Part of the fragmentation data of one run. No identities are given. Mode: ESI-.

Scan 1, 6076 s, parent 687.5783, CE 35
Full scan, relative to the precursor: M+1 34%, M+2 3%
642.6356 100
641.5182 14
670.6389 9
671.5271 8
644.7289 5
605.2124 4
355.7495 3
627.9949 3
646.3870 3
620.5691 3

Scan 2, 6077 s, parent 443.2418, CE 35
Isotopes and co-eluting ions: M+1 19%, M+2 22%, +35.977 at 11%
425.4258 100
399.3180 59
387.2932 53
424.4079 44
293.1052 35
382.3513 33
380.4400 20
241.1491 18
407.3572 17
353.2342 17

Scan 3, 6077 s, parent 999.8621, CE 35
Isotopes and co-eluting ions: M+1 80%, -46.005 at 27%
983.6877 100
724.6540 38
941.3898 36
984.5439 29
958.0667 23
912.2751 23
547.5022 22
938.1982 20
916.0815 18
550.7318 17

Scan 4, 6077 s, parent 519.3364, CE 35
501.4056 100
503.3730 39
502.4037 36
475.3632 36
504.4988 16
265.0895 15
476.3963 12
465.3896 4
463.3497 3
477.3815 3

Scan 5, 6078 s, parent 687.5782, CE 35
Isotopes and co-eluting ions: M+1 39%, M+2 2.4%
641.6068 100
255.2794 4
668.9526 3
669.6230 3
643.5525 2

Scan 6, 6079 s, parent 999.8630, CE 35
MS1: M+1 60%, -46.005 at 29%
981.5701 100
982.5673 34
940.4739 20
911.9976 19
721.7238 16
669.2372 10
910.9370 10
920.3735 9
719.2672 8
757.4534 7

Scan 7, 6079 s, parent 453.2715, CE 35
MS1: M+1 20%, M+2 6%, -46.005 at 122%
407.2598 100
435.3768 26
391.4365 13
409.3891 8
395.4056 7
434.6508 3

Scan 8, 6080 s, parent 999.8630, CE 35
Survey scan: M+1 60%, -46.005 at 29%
983.6395 100
984.4733 46
957.6523 39
941.5908 38
985.8909 28
947.7086 27
679.4893 26
803.8260 25
585.4492 19
457.4401 17

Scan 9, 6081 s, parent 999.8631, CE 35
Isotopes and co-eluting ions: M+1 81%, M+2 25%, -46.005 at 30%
981.4929 100
982.4974 54
668.4283 24
746.8376 16
797.6873 14
463.8378 14
938.0826 11
729.1650 11
828.8058 9
731.5811 8

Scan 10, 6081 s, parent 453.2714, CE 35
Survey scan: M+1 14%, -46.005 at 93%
407.2971 100
435.2763 27
391.3911 13
395.3423 7
409.4027 5
408.6848 2
417.2473 2

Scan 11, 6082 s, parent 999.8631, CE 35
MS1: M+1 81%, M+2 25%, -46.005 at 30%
983.6606 100
943.8002 33
942.4471 32
957.5270 19
583.2269 19
955.4655 16
685.5652 16
984.4916 13
815.6295 12
528.4373 12

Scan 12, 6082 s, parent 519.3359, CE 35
501.4119 100
503.3708 43
475.3233 38
502.4074 34
504.3780 15
265.0428 15
476.3893 10
465.3293 4
266.1439 3
463.4858 3

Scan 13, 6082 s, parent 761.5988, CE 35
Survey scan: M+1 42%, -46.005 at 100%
743.5482 100
717.5923 67
746.4753 47
507.2223 40
715.5446 36
725.7289 34
744.4741 32
745.3621 30
699.8680 30
508.2557 29

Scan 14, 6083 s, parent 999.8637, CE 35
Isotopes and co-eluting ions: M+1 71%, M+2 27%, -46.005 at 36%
982.4618 100
999.8687 89
981.5139 87
895.3086 25
963.6646 23
755.6815 18
939.6624 11
728.0984 11
955.4392 10
971.8662 9

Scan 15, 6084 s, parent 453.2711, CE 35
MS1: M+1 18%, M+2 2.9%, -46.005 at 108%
407.3457 100
435.4885 20
391.4608 11
395.4330 9
434.8749 8
409.4017 6
393.3716 2

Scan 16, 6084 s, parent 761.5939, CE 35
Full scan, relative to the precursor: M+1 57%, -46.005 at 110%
743.6652 100
717.4303 52
507.2552 27
744.8832 27
745.5770 27
746.5899 26
508.3503 25
742.7686 23
715.7008 20
699.8600 17

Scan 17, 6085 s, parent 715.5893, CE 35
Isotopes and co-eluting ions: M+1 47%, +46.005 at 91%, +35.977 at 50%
699.6132 100
461.3723 42
669.5466 2
697.5682 2

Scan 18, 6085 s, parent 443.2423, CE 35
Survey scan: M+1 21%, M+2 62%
425.4600 100
387.3653 60
399.3471 56
382.6626 42
424.4024 40
407.3316 31
293.0658 31
383.4178 28
389.3593 26
369.1979 23

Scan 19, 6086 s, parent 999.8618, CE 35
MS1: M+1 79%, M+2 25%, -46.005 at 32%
982.6370 100
981.2014 52
735.2772 29
717.6586 21
928.3557 16
942.8689 14
983.6357 13
738.7578 9
670.4078 8
722.4786 8

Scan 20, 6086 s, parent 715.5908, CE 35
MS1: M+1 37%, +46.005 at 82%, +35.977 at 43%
699.6016 100
461.3533 42
669.6915 3
697.5538 2

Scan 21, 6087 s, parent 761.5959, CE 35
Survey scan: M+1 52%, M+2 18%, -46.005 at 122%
743.6237 100
717.6407 41
507.3176 34
745.5624 26
740.9213 24
725.6483 23
746.5778 19
744.4260 16
701.4344 14
699.5786 13

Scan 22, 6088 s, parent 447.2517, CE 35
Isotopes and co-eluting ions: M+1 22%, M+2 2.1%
279.2528 100

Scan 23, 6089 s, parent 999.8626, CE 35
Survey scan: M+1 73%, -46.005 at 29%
982.8052 100
983.6078 34
658.4708 24
698.9659 22
848.4137 20
834.8273 20
966.6091 18
613.2583 15
690.4114 13
551.3204 13

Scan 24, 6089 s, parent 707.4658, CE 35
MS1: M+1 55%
279.3425 100
277.2289 80
689.5949 69
688.5917 44
445.2446 20
647.6348 19
645.6992 18
644.6768 18
663.4429 14
447.3179 14

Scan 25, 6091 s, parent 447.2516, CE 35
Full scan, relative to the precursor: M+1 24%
279.2732 100

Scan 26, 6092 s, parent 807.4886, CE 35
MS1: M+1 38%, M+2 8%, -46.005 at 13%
788.8018 100
789.8452 62
761.1164 49
747.6514 25
745.6966 23
746.6763 23
733.1496 18
748.5707 15
761.7628 15
477.3960 14

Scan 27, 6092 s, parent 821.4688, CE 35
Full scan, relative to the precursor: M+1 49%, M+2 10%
775.3420 100
803.5638 19
802.7076 17
786.5768 10
677.2546 8
774.6042 8
758.7280 8
761.6817 6
723.9974 5
759.6215 5

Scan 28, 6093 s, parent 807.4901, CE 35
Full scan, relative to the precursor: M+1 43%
789.8033 100
788.6988 63
761.3691 47
762.6625 31
760.4318 26
747.6880 23
748.6243 22
771.6984 20
719.4754 18
654.9521 18

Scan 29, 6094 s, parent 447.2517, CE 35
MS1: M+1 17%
279.2725 100

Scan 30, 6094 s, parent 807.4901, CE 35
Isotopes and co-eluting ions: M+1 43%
789.5732 100
790.5641 71
748.1791 24
749.1273 19
763.9543 14
760.7646 14
762.3760 14
579.7429 13
718.7692 12
720.7219 12

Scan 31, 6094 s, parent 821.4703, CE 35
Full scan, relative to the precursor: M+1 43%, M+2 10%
775.3358 100
802.9224 35
677.2642 14
760.9237 9
803.9190 9
774.5668 7
785.1122 6
763.7241 6
730.9553 5
800.8945 5

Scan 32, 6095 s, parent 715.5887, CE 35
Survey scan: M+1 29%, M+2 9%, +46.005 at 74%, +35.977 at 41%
699.6074 100
461.3402 44

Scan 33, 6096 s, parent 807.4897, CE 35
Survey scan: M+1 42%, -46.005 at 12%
761.1912 100
789.5106 77
760.3536 61
790.1459 39
746.5396 35
747.7548 35
788.6332 34
549.6509 31
773.2593 25
787.0845 24

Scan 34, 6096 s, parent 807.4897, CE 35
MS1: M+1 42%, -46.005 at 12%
789.6512 100
790.6583 55
747.6443 33
763.6802 26
762.3418 23
748.7103 22
761.5107 19
780.3177 17
764.6782 16
777.4808 15

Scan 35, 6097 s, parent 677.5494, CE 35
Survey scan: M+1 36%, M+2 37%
659.5967 100
633.6491 50
615.4719 50
631.5541 22
619.2729 18
641.3701 17
632.6234 14
658.9371 11
617.5816 8
593.3917 7

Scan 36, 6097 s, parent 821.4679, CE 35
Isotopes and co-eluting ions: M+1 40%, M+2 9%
775.3929 100
803.7541 51
802.7256 24
760.7157 17
761.7927 17
677.3591 12
776.9052 11
445.2501 8
717.1113 8
547.6539 6

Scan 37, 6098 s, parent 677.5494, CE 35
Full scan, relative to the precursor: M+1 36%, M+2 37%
661.6107 100
660.7335 63
635.0243 59
619.4480 44
621.5641 31
605.6356 23
616.9860 22
635.7941 20
563.3334 17
617.9341 15

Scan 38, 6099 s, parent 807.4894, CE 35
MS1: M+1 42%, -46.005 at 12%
789.6513 100
790.6846 37
762.5607 29
747.8443 28
761.6874 25
763.6706 24
749.0318 19
745.9651 16
764.8023 14
712.5526 12

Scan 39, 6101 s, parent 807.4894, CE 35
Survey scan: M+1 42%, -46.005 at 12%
791.6475 100
790.5760 96
748.8504 28
750.8283 28
777.5108 27
725.1203 22
749.7853 20
764.8061 18
663.4651 17
721.7596 17

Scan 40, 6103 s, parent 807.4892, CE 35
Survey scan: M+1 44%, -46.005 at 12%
791.6126 100
790.7940 82
725.1044 33
764.7248 33
748.7939 31
747.5424 30
705.5535 30
773.5342 29
549.6841 19
563.5592 19

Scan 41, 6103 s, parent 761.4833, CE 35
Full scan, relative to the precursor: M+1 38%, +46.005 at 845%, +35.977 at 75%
743.5606 100
717.7734 41
699.6730 25
745.4316 25
746.4830 22
507.2411 19
716.6931 19
744.4771 17
715.7254 16
740.9018 14

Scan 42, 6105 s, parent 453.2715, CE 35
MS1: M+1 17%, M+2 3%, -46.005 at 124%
407.3307 100
395.3175 11
409.4637 7
434.8934 7
417.3086 2
390.9266 2

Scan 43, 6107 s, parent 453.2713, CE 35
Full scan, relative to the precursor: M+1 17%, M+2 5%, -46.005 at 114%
407.3162 100
435.4115 24
391.4345 17
395.4181 8
409.3420 7
434.6697 5
393.4487 3
408.4509 3
417.3458 3

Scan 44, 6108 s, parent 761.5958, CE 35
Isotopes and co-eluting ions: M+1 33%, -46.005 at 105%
743.4877 100
717.7744 44
746.5190 22
744.6513 19
507.2117 18
745.6479 17
741.0298 17
703.6522 15
715.7665 13
699.5234 12

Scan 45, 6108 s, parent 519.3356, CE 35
501.3732 100
503.3991 44
475.3721 39
502.4370 34
265.0488 17
504.4018 17
476.3882 13
266.1960 2
477.3781 2
463.2667 2

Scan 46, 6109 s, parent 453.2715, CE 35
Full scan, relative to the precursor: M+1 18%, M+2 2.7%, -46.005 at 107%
407.3274 100
435.4428 22
391.4592 14
395.3600 7
409.4374 6
434.7419 5
408.4209 3
393.4713 2
417.4593 2
390.7799 2

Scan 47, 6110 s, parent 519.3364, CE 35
501.4223 100
475.3766 38
503.3448 36
502.3822 31
504.4868 15
265.0614 13
476.4136 12
477.3705 4

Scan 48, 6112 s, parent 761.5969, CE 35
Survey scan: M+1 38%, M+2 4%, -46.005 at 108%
743.5873 100
717.9194 34
745.5474 34
717.1550 30
507.2322 29
725.6102 21
701.5322 20
699.8341 18
744.5867 17
715.6382 15

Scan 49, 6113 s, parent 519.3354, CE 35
501.3866 100
503.3773 44
475.3582 37
502.3831 32
265.0454 15
504.4213 13
476.3831 12
477.4516 3
465.3868 3
463.3362 2

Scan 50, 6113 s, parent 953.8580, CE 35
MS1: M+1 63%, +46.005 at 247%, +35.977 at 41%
937.8201 100
699.5838 74

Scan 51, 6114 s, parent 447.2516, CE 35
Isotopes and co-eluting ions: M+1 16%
279.2772 100

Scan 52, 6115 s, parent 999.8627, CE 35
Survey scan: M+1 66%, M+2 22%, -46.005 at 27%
983.5798 100
984.5593 87
911.8524 64
701.9069 43
873.5752 39
957.8694 33
465.8392 32
678.3729 21
849.6741 21
515.2498 20

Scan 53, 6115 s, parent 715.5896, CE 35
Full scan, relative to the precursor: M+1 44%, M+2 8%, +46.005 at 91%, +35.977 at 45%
699.6309 100
461.3425 43
669.6766 2

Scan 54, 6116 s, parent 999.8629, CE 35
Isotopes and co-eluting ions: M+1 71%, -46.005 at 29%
982.3835 100
983.2592 46
965.1508 38
929.2786 24
952.5701 23
717.6466 11
830.9183 10
981.0139 8
679.5390 5

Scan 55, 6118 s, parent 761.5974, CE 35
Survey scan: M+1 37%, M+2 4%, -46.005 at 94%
743.6837 100
717.7070 30
745.5987 27
744.5845 23
507.3098 21
699.7743 20
508.4082 20
741.0082 18
746.5505 18
703.5273 17

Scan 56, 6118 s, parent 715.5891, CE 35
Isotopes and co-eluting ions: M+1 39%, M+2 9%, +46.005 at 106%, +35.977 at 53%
699.6182 100
461.4036 44
669.6081 3

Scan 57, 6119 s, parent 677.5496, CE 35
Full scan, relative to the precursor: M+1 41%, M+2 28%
661.6916 100
635.0019 48
660.6334 30
619.4693 27
635.6545 23
616.6997 16
621.6567 14
617.6587 13
507.5450 12
591.6760 11

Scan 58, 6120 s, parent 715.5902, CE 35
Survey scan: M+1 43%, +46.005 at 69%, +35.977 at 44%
699.5994 100
461.3224 41
697.6491 2

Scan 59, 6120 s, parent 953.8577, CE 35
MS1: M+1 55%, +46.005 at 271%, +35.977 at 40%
937.9092 100
699.6213 83
937.2444 5
926.1556 3

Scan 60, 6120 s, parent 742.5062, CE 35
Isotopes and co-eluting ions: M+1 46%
412.3336 100
724.5964 9
723.5926 4

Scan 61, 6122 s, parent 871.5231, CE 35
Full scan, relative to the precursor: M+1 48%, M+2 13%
707.4262 100
827.4554 99
725.5042 61
853.6960 28
505.4286 27
852.8801 21
767.0089 17
828.0681 16
851.7878 13
726.1755 12

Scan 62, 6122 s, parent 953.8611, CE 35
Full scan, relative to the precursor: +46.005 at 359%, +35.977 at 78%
938.8108 100
700.6737 52
699.8116 22
939.4474 2

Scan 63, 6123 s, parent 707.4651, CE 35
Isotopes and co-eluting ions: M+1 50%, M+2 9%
279.2924 100
689.6498 78
277.3243 74
688.6689 56
647.6576 27
663.7424 18
645.7093 17
644.6535 17
445.3445 16
649.6578 14

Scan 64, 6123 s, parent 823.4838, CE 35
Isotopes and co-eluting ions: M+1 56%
805.5916 100
804.6204 87
777.3326 70
779.1456 49
763.5414 43
289.1951 35
787.5107 34
762.7484 31
759.0566 28
786.8174 27

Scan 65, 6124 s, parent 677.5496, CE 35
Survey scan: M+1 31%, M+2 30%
659.6985 100
615.7949 25
633.0190 18
615.1786 17
633.8064 17
658.5737 13
619.3629 13
617.3884 12
631.1956 9
632.0699 8

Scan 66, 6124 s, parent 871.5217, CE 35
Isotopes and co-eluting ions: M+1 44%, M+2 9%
707.4769 100
725.5225 70
827.6950 49
853.3708 32
827.0902 13
832.2212 10
563.1337 8
854.5516 7
766.2050 6
809.6950 6

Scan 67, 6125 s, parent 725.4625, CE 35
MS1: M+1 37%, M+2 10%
579.4205 100
707.4645 49
706.5435 22
641.0034 18
679.2005 16
285.2801 14
431.3796 12
705.0465 11
664.7875 11
593.1035 11

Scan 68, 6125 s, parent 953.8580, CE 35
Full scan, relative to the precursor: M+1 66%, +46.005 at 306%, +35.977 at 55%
937.8214 100
699.7175 72
699.0266 6

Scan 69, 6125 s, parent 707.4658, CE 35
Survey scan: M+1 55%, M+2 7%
279.2160 100
689.6923 66
277.2454 53
688.5790 46
662.7258 18
645.7276 17
644.5927 17
648.6666 14
649.5771 14
445.2823 12

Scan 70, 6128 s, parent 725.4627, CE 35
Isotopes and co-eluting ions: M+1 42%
579.4738 100
706.6360 22
707.6616 20
431.4421 20
285.2238 14
413.2673 10
641.1144 9
664.6921 8
613.0593 7
680.7642 7

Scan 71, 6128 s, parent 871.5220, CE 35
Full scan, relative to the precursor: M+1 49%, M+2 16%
707.4474 100
725.4692 84
827.5511 45
854.0144 12
853.0873 9
743.3791 7
741.5598 6
617.2350 5
773.6638 4
721.1385 4

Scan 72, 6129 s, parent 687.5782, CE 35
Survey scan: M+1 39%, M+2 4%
641.5861 100
669.3565 6
643.5513 3
671.5222 2

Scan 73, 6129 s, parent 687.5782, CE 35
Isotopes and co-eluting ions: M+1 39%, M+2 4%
642.5663 100
670.4378 13
643.8203 11
652.3848 11
648.0130 7
646.2359 6
671.4767 6
602.5499 5
627.7209 5
632.3375 5

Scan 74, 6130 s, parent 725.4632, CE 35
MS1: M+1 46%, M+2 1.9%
579.5073 100
707.5977 24
431.3224 16
706.6761 16
640.9700 9
680.8549 8
413.3568 8
681.5611 7
639.4432 5
665.8712 4

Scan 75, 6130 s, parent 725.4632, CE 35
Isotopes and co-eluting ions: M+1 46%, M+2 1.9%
579.3878 100
707.5751 29
580.4565 29
431.4301 23
708.5299 15
413.3373 10
285.3036 9
665.5005 7
681.4832 6
432.2429 6

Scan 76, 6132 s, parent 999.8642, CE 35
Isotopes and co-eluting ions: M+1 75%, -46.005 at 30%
982.4720 100
981.7542 69
670.5212 26
956.0861 8
429.2725 7
997.9962 5
468.7433 5
497.5387 4
728.2583 3
457.4466 2

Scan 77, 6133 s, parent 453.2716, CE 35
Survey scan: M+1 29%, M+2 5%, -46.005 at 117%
407.3128 100
435.4661 21
391.4018 15
409.4926 8
395.3880 6
434.7628 4
393.4005 3

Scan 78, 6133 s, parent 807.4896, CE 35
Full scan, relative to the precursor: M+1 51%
789.6981 100
788.5546 96
761.5756 46
760.8095 44
746.9883 36
749.1028 28
747.7045 27
745.8231 27
763.0829 24
277.1214 23

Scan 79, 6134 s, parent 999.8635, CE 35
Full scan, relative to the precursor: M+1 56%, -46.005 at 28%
981.6858 100
714.2604 18
925.7670 15
955.1178 10
668.9576 8
670.3405 5
972.0634 5
839.6779 3
993.5590 3
989.7255 3

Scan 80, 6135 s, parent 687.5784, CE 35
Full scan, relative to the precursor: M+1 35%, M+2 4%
643.6152 100
645.6351 73
671.7056 52
627.6165 26
653.3542 17
672.6443 12
670.9069 11
561.5110 10
413.3667 9
604.9740 8

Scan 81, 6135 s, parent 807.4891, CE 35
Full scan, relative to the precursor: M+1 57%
789.6412 100
790.6331 83
762.3660 40
747.9362 26
748.8237 22
773.6551 20
731.7643 20
703.7429 18
745.7084 17
761.5536 15

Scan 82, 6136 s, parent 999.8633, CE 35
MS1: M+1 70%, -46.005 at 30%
982.4357 100
981.3679 95
881.4131 26
513.3180 19
795.5188 16
958.0005 13
715.0129 13
954.8441 12
341.0691 12
955.5128 10

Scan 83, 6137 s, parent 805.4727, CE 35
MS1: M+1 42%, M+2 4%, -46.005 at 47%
759.0360 100
759.6522 80
787.6830 61
786.7541 38
761.7934 29
745.6948 24
760.7084 24
777.3016 15
730.4909 12
747.6614 11

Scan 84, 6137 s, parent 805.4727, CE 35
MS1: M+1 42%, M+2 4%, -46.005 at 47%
789.7646 100
788.5789 85
747.7598 34
761.6335 29
760.4991 26
763.4572 25
762.6395 21
746.7867 21
749.1292 20
721.4074 15

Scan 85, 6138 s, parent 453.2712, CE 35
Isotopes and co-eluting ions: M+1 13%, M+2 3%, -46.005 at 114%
407.2945 100
435.5081 18
391.4135 13
395.3351 5
409.3558 5
434.7757 5

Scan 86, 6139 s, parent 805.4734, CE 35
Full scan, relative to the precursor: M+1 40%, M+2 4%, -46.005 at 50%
759.3799 100
787.6987 46
761.7466 23
786.6972 22
747.7387 22
758.6028 15
745.7512 13
760.9343 11
742.9073 11
743.8870 8

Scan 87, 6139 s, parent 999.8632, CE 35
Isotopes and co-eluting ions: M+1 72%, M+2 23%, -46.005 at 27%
982.5614 100
983.5002 63
955.9880 18
980.9249 18
896.9939 17
758.5327 14
937.4921 11
746.4716 10
748.5461 10
854.7032 10

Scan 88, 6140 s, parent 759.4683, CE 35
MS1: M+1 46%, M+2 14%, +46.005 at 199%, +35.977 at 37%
291.2107 100
509.3044 26
527.3177 22
249.2922 19
712.5315 13
713.4732 12
741.5714 7
714.8405 4
413.3594 4
523.3688 4

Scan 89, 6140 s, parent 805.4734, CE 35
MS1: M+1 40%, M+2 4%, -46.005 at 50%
760.3639 100
787.7059 62
788.5452 27
743.5920 22
745.7416 18
746.8334 15
747.8126 12
759.6518 11
701.9262 9
762.6994 8

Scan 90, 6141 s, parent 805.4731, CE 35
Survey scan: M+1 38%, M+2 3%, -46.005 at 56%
759.3976 100
758.6779 26
787.7997 20
786.7837 12
761.5886 7
745.6201 7
760.6612 6
777.2244 6
743.2285 5
757.8450 4

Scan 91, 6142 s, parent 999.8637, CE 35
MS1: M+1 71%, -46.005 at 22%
982.4432 100
983.3567 64
954.5305 7
746.5881 7
672.5319 7
694.3824 7
521.9128 6
606.5593 6
884.9595 6
763.0557 6

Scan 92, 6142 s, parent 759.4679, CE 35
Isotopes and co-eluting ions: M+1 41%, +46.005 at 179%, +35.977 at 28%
291.2693 100
527.2365 27
509.3699 27
712.5168 26
713.5849 19
249.2685 18
741.6783 9
715.7408 7
675.0790 6
413.1485 6

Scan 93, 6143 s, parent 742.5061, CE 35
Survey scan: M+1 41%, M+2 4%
412.2574 100
724.4860 15
723.4045 3

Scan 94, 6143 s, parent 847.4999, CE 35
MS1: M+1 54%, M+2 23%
701.4984 100
683.4368 5
829.6391 3
785.8902 2

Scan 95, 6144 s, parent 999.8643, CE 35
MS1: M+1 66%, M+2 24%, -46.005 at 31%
982.6304 100
983.7126 92
957.0420 38
518.5287 28
857.0333 22
522.4716 21
968.3684 18
503.1233 17
543.2042 15
705.2573 14

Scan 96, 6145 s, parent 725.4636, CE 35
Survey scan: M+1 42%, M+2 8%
579.4492 100
580.4971 40
707.5098 31
431.3271 27
708.6089 14
711.5602 6
414.4923 6
267.2906 5
691.7680 5
457.3644 5

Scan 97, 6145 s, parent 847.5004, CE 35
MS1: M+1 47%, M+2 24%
701.5571 100
683.4667 8
829.6473 5
828.7592 3

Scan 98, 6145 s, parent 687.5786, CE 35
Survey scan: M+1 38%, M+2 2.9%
645.6644 100
671.8487 91
643.5790 66
671.2394 48
627.4937 30
591.5033 18
642.4457 16
653.6144 14
624.9068 13
605.4018 13

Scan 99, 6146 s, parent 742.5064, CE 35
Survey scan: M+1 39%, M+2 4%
412.3309 100
724.6622 12
723.4304 3

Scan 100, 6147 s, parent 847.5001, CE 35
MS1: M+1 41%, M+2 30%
701.5524 100
683.4421 9
829.6644 4

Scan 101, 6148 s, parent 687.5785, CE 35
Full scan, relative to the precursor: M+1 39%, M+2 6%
643.7272 100
671.4905 76
645.6351 41
627.4108 22
629.3983 19
672.3749 18
642.9388 18
605.0478 16
621.2979 13
531.3583 12

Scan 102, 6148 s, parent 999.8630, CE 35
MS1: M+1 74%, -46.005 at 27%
984.1600 100
983.4225 68
921.5736 34
705.7953 33
953.4232 26
957.7410 26
915.4072 18
816.5760 16
825.9730 15
956.0649 14

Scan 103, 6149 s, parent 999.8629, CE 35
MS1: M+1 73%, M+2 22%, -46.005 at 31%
984.0574 100
984.8174 96
962.0140 90
827.0135 73
937.8485 67
857.5131 66
895.6770 66
727.9051 55
509.2303 51
573.5134 46

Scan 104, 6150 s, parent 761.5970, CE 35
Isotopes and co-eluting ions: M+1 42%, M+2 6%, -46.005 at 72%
743.5847 100
507.3201 38
745.4056 34
717.8736 29
717.2620 24
699.5702 17
508.3696 17
725.5296 17
746.4805 16
741.0610 16

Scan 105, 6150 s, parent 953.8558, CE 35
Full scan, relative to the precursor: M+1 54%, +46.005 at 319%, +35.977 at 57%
937.8206 100
699.6051 86

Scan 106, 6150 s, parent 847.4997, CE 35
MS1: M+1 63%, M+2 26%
702.4072 100
701.4208 38
684.4655 6
829.5367 4
830.6428 3
683.4683 3

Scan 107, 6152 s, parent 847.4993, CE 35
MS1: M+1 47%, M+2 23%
702.4928 100
701.4771 46
684.5134 8
829.6344 4
830.5366 3
683.5007 2

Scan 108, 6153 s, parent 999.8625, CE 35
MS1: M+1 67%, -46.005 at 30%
983.7234 100
849.9323 27
993.9563 27
981.5543 26
925.7208 21
957.7969 20
955.8616 16
613.0966 13
853.7708 13
995.8698 12

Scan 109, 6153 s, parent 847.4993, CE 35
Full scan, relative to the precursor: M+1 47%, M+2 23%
703.5007 100
702.5906 64
701.8954 20
803.2446 15
831.7181 11
830.6929 8
833.4256 7
685.6026 7
289.2412 7
684.6278 6

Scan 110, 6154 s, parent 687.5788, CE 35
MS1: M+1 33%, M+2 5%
641.5984 100
643.5311 4
671.6508 2
669.3400 2

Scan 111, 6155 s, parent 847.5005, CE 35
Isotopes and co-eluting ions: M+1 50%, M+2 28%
702.4832 100
701.4788 58
684.5099 8
683.4886 4
830.4709 4
829.6437 3

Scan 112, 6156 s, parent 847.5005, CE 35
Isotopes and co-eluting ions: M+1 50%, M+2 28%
703.5287 100
702.6240 61
701.9830 38
803.3851 13
831.6857 12
833.5299 11
830.7225 9
684.6946 6
289.2607 6
685.5908 6

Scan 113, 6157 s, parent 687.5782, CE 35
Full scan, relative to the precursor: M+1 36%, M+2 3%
642.8680 100
642.1271 73
644.5545 21
627.8116 17
643.8205 17
670.4506 17
671.7311 12
533.5987 11
626.9209 9
604.8651 8

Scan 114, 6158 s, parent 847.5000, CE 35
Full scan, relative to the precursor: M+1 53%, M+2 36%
702.5652 100
703.5305 97
701.7224 32
831.6523 16
803.0757 12
830.6094 12
833.6183 8
289.3021 7
785.2634 6
277.1617 6

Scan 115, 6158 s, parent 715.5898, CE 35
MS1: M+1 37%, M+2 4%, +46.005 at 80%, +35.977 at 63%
699.5717 100
461.3622 41

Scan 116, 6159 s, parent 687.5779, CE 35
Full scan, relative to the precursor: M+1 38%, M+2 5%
641.5964 100
669.3699 7
643.4191 4
671.7693 4
651.4217 3

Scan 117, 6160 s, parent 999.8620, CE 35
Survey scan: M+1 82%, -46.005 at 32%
981.5950 100
982.6240 82
955.9542 8
728.3345 4
757.5380 4
895.4188 4
956.7007 4
855.5851 4
731.5838 4
966.6475 4

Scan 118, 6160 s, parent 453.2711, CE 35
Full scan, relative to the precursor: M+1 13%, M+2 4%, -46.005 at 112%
407.3119 100
435.3680 17
391.3656 11
409.3845 5
395.3180 2
393.2356 2

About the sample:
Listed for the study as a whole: Petroselinum crispum, blank sample
Instrument: LTQ-FT (Thermo Fisher Scientific)
Sample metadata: organism: Petroselinum crispum; tissue: shoot; cultivar: Paramount
Data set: LC-MS analysis of parsley
